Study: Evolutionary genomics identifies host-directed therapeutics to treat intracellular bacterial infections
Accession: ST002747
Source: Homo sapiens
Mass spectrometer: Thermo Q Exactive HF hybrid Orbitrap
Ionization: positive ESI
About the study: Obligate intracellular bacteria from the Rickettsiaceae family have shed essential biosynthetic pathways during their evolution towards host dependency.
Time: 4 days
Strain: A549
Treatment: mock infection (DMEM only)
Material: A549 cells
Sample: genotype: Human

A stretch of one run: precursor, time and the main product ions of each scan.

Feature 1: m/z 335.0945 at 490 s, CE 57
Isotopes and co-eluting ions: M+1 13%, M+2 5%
70.065/5 86.097/3 104.909/1 129.102/2 335.095/100

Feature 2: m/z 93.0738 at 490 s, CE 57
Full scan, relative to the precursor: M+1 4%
93.035/39 93.074/100

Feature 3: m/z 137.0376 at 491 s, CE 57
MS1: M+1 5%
66.473/26 66.713/26 66.738/27 83.481/26 83.982/34 117.630/29 131.466/27 137.038/100

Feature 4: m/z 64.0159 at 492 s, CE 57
50.460/99 50.920/76 51.018/88 51.227/69 52.287/70 53.556/85 53.756/78 56.546/79 56.843/72 57.922/97 58.558/100 60.070/74

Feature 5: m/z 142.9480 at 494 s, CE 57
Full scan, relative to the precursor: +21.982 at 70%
63.954/81 65.249/67 69.677/74 73.435/67 78.505/75 83.984/84 95.049/100 95.552/73

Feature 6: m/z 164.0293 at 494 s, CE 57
62.982/100 94.416/3 120.003/93 164.029/64

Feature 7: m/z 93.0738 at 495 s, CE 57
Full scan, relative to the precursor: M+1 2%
58.445/15 70.144/17 93.074/100

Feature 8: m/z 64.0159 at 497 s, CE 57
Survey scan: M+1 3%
51.916/91 51.922/99 52.474/95 54.441/81 55.505/84 55.893/92 56.580/92 58.495/94 59.015/86 59.424/94 59.769/83 60.232/100 60.318/86 62.127/90

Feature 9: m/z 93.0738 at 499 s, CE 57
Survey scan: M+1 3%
62.118/27 86.672/28 93.074/100

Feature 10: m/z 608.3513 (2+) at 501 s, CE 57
84.044/32 101.071/6 112.087/1 114.055/3 115.086/2 120.081/5 129.066/4 152.082/2 203.150/1 239.113/2 240.098/2 608.351/100 766.169/1 1170.639/1

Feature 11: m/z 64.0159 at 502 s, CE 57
51.475/100 60.377/89 60.931/89

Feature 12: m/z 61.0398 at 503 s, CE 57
54.979/3 61.040/100

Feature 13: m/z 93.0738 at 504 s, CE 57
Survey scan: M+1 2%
54.573/36 59.607/36 76.002/39 93.074/100

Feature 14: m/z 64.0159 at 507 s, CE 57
50.172/77 51.447/84 52.098/90 52.100/75 53.392/76 53.536/89 53.563/74 58.255/79 58.422/84 58.778/100 59.372/78 61.072/81 61.302/74 61.508/74

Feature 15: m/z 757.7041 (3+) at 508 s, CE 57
174.058/5 235.107/5 289.084/2 436.151/4 535.220/2 566.252/2 688.993/2 707.696/3 732.696/3 733.031/3 753.033/2 757.706/100 868.941/3 976.473/5

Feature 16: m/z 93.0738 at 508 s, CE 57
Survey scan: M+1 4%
54.605/54 59.951/64 70.790/53 93.074/100

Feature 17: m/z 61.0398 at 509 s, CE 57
51.753/3 61.040/100

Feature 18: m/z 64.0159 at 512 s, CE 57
52.383/76 54.114/100 58.034/69

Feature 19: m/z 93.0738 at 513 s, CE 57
67.043/40 67.150/38 89.100/46 93.074/100

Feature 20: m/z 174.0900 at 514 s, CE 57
59.069/10 60.075/72 61.081/39 69.031/3 75.030/100 76.036/71 77.043/6 79.092/8 80.058/5 81.064/25 106.080/11 107.086/33 156.070/9 157.077/30

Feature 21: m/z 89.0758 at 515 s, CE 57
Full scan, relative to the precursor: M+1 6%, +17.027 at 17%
61.081/54 72.045/5 89.076/100

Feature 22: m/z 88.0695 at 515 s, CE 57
60.075/52 62.971/1 70.065/7 88.070/100

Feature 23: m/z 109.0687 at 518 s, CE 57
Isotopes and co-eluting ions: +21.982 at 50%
63.063/100 91.058/14 104.903/2 109.069/3

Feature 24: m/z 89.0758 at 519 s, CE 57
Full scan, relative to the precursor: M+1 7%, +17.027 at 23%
59.560/2 60.149/2 61.081/50 72.045/8 89.076/100

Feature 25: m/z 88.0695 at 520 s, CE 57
60.075/58 70.029/9 70.065/15 88.069/100

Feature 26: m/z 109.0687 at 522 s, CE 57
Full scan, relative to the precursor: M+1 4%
63.063/100 91.058/13 109.069/4

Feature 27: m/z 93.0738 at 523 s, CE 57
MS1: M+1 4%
56.929/47 62.046/55 88.079/50 93.074/100

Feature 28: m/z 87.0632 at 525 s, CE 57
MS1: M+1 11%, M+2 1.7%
55.916/1 59.068/54 70.029/8 87.063/100

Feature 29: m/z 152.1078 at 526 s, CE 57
59.069/16 60.072/16 60.075/10 86.058/25 87.060/58 87.063/44 88.067/85 89.076/73 105.074/16 106.077/56 106.102/7 134.073/69 135.081/100 152.107/12

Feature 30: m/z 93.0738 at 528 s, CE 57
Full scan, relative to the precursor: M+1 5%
51.223/52 60.755/46 74.296/50 93.074/100

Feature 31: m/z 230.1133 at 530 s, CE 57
68.050/1 70.065/100 133.061/3 213.087/6 230.113/24

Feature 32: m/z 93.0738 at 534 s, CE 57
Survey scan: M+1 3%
78.582/51 90.840/48 93.074/100

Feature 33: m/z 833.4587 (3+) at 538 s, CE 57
200.103/5 284.124/5 770.750/6 771.085/15 771.422/4 803.774/16 804.110/35 804.442/14 827.454/3 827.792/4 833.460/100 943.015/5 1156.130/5 1156.627/4

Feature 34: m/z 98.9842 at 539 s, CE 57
52.003/1 98.984/100

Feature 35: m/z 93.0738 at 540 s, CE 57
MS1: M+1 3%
68.145/47 87.548/42 93.074/100

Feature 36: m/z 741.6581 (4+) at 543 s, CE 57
687.374/12 712.143/12 712.394/11 741.663/100 910.160/10 910.497/10 915.839/20 916.166/38 916.496/23 948.860/36 949.191/58 949.519/45 952.013/17 952.516/14

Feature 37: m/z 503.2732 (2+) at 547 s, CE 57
72.081/12 74.060/6 84.081/58 104.053/31 129.102/17 130.087/6 147.112/4 245.094/6 316.132/3 446.751/5 494.267/6 503.273/100 690.414/4 761.459/3

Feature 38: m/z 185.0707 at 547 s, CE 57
56.050/2 57.053/4 58.065/2 59.069/3 60.081/10 61.084/12 71.073/7 72.076/22 86.096/4 87.100/100 98.984/62 105.110/4 125.000/50 126.003/32

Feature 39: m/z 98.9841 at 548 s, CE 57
98.984/100

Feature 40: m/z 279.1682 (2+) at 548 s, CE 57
70.065/100 84.044/6 84.081/31 86.096/9 129.102/9 130.086/7 147.113/7 149.024/4 199.108/7 200.140/6 215.138/4 227.103/4 279.168/36 460.275/7

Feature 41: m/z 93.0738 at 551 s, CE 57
84.322/100

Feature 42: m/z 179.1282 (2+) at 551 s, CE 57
58.065/21 67.054/19 70.065/57 76.022/16 84.081/100 85.065/13 96.081/16 97.089/11 147.613/27 152.070/27 179.129/36 228.170/39 229.153/33 340.224/13

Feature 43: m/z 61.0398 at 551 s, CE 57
61.040/100

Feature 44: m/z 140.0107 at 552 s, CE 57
61.192/84 104.389/100 135.409/100

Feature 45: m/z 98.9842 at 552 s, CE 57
98.984/100

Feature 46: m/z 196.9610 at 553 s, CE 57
55.055/4 56.058/2 67.054/3 68.058/2 69.070/1 79.054/2 80.057/1 81.070/3 82.073/3 84.044/2 85.048/1 95.085/2 96.089/3 98.984/100

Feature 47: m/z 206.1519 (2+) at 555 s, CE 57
58.065/25 60.081/8 70.065/18 84.081/26 86.096/4 116.053/2 128.106/3 138.091/3 146.982/10 183.149/3 184.157/4 206.152/100 219.719/2 241.154/9

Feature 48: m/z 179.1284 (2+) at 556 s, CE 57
58.065/24 67.054/22 70.065/66 76.022/19 84.081/100 85.065/18 92.078/20 96.081/16 147.612/28 152.071/23 179.128/41 228.170/42 229.154/30 340.222/14

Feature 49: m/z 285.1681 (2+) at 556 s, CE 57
70.065/100 72.081/6 84.045/4 84.081/18 129.102/5 130.086/5 147.113/7 169.133/5 197.129/2 199.107/9 227.102/7 285.168/25 343.234/9 454.265/2

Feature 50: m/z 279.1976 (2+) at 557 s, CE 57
60.056/18 70.065/85 71.049/3 86.096/16 112.087/7 116.070/4 149.023/3 157.108/2 158.092/3 175.118/8 183.149/2 225.171/3 270.685/7 279.198/100

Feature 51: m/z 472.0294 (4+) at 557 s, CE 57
136.076/20 175.119/12 183.150/28 256.684/23 292.201/54 328.194/40 328.696/15 472.030/100 498.263/29 498.768/19 550.334/15 554.806/23 618.852/17 649.402/13

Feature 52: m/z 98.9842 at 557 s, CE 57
98.984/100

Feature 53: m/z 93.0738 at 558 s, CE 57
52.274/52 54.682/64 58.777/56 59.631/68 62.711/52 93.074/100

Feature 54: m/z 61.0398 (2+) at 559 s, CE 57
61.040/100 66.477/2 67.940/2 73.376/2 83.097/2 97.826/2 107.750/2

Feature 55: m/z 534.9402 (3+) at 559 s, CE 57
155.081/17 201.105/19 229.102/13 458.909/44 459.244/17 491.260/30 491.592/19 534.939/23 639.331/29 687.860/100 688.363/59 720.638/14 736.378/16 736.887/20

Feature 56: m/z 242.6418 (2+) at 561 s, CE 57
58.065/54 67.054/10 70.065/13 84.081/59 88.039/37 134.045/13 153.612/11 185.129/21 234.128/12 240.170/21 242.642/100 306.217/18 351.240/11 369.250/12

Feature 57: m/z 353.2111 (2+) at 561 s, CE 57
70.065/29 71.049/3 71.060/8 95.060/2 103.054/3 112.087/2 115.087/5 116.071/3 120.081/20 158.093/2 203.150/2 255.041/3 353.211/100 660.352/3

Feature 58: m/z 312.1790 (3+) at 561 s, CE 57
70.065/52 71.049/7 71.060/9 88.039/2 95.060/5 112.087/4 115.087/6 120.081/14 203.151/3 253.663/5 292.496/3 312.179/100 445.233/4 459.249/2

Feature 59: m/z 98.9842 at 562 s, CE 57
62.963/1 98.984/100

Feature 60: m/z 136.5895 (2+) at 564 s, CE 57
60.056/10 70.065/100 71.049/1 71.068/3 98.060/1 112.087/1 116.071/8 130.098/3 144.066/1 158.092/3 175.119/12

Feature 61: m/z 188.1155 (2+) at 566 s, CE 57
56.050/28 58.065/33 60.081/22 84.044/100 100.592/45 102.055/47 117.102/39 130.050/23 133.597/49 165.113/45 169.097/21 183.149/55 188.116/35 228.171/24

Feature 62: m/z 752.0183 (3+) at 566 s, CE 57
344.108/32 472.168/52 543.204/48 763.885/53 764.387/43 792.396/39 792.896/30 820.907/100 821.407/84 821.907/31 856.425/67 856.926/59 920.455/29 920.954/29

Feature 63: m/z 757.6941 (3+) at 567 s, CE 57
344.109/30 415.146/25 472.168/47 543.204/46 763.885/53 764.387/38 792.396/37 792.896/30 820.907/100 821.407/87 821.906/30 856.425/60 856.927/57 920.955/27

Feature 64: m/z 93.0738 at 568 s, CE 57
54.781/76 73.564/71 86.490/70 93.074/100

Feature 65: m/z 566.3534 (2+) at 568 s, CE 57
88.087/6 98.060/7 112.087/6 115.087/2 126.055/3 155.081/2 169.108/5 195.112/2 197.104/3 197.141/2 203.150/4 313.233/5 341.229/8 566.353/100

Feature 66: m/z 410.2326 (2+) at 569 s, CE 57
70.065/26 71.060/7 98.059/2 103.054/4 112.087/3 115.087/3 120.081/17 152.082/4 205.318/2 205.968/2 214.498/2 218.394/4 375.936/2 410.233/100

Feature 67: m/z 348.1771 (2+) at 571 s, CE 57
60.045/100 70.029/8 70.065/41 84.044/25 105.066/52 115.086/9 136.062/32 136.076/7 181.061/11 216.098/31 316.146/11 339.663/14 480.257/80 591.290/12

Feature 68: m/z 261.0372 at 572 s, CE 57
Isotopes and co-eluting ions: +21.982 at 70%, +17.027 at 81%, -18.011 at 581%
70.065/61 98.984/100 109.029/75 195.779/40

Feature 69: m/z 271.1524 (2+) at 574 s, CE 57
70.065/100 84.045/3 84.081/19 129.102/8 130.086/6 141.102/4 147.113/7 152.071/4 199.108/11 218.149/3 227.103/9 271.152/22 315.202/12 426.234/3

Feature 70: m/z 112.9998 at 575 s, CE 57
73.293/2 90.762/2 91.602/2 98.984/3 111.481/2 113.000/100

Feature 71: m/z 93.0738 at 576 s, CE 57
52.922/60 57.980/60 59.616/56 93.074/100

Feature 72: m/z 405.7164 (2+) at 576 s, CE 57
70.065/81 83.060/25 84.081/28 93.045/10 103.054/7 110.071/100 120.081/29 129.102/8 141.102/7 147.113/7 235.119/7 396.711/9 405.716/43 673.359/10

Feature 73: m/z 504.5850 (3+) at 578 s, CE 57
114.055/40 119.049/14 129.102/100 136.076/49 460.901/36 461.232/16 504.583/78 577.817/15 635.329/54 635.830/26 690.850/25 691.346/18 699.851/77 700.353/41

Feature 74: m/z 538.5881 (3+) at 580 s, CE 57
122.071/17 155.082/19 162.102/11 167.093/14 195.088/13 235.118/21 361.691/33 509.579/12 510.212/13 538.588/100 552.775/27 625.323/14 722.374/10 892.383/19

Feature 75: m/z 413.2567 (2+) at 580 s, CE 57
70.065/100 71.060/11 84.044/5 86.096/7 88.087/3 115.087/8 126.103/5 154.098/2 155.082/3 183.124/4 211.119/3 349.227/5 397.733/6 413.256/89

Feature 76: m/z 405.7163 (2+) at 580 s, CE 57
70.065/80 83.060/27 84.081/34 93.045/17 103.054/9 110.071/100 120.081/25 129.102/7 235.118/8 337.187/9 396.711/10 405.716/53 505.275/6 673.365/15

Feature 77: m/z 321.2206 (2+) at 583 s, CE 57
55.054/21 70.065/51 72.081/100 84.081/43 129.102/28 143.118/28 147.113/6 171.113/24 226.155/6 236.168/15 271.689/4 321.221/12 471.329/42 542.367/8

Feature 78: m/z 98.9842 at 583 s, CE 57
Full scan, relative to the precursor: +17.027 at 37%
62.963/1 98.984/100

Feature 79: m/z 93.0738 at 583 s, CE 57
61.186/86 63.161/73 64.167/86 88.361/86 93.073/100

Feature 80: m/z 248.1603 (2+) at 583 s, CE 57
56.050/8 74.060/4 84.081/100 88.039/9 110.071/5 129.102/12 130.086/4 133.061/5 147.113/5 156.077/6 231.061/5 231.134/5 240.152/4 248.161/29

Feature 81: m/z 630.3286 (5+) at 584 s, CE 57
600.320/35 603.722/37 603.921/37 626.326/48 626.517/69 626.721/46 626.923/68 630.322/100 749.893/49 750.139/73 750.400/43 750.645/37 754.646/42 754.897/52

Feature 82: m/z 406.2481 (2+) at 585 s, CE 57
57.045/4 70.065/100 74.071/5 83.061/4 84.045/4 84.081/8 86.097/6 110.071/28 112.087/4 115.087/5 120.081/5 342.222/7 406.250/94 673.372/4

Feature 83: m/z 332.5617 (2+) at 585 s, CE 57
78.034/6 80.049/19 84.081/3 96.044/7 97.028/13 98.984/4 106.029/8 119.035/7 123.055/100 136.062/80 137.046/6 232.083/5 348.068/2 428.036/16

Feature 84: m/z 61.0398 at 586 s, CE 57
61.040/100

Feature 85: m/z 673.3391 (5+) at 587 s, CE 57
239.112/1 240.096/1 251.112/1 253.165/2 259.154/1 269.123/2 284.124/1 628.260/3 664.530/1 669.927/2 670.126/1 670.331/2 673.333/100 684.355/1

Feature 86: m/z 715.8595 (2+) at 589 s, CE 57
129.102/17 141.102/16 169.097/14 173.128/3 240.135/6 276.156/7 311.172/3 476.273/5 680.340/7 706.853/3 715.860/100 1120.538/3 1155.557/4 1191.590/3

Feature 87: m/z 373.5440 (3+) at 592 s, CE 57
84.081/3 95.060/3 103.054/2 112.087/5 115.087/6 116.070/3 120.081/14 152.081/2 155.081/2 203.149/2 344.519/3 373.544/100 537.281/6 537.786/2

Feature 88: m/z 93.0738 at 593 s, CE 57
54.937/90 75.633/100 93.074/100

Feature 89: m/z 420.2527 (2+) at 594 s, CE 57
70.065/83 72.081/5 84.081/88 98.060/5 129.102/100 200.139/25 216.624/8 216.648/6 320.687/59 321.187/5 420.252/9 543.312/6 640.367/45 641.372/5

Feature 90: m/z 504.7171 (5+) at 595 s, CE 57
192.386/2 197.105/3 203.151/4 242.161/5 276.794/3 309.191/2 424.303/4 452.296/5 487.502/2 491.939/2 504.717/100 608.875/3 619.630/4 1487.949/3

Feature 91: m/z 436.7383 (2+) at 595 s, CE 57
62.272/3 62.637/4 70.065/38 84.044/7 86.096/7 95.060/3 111.835/3 112.087/7 127.747/3 130.049/5 147.077/6 428.225/3 436.738/100 554.603/3
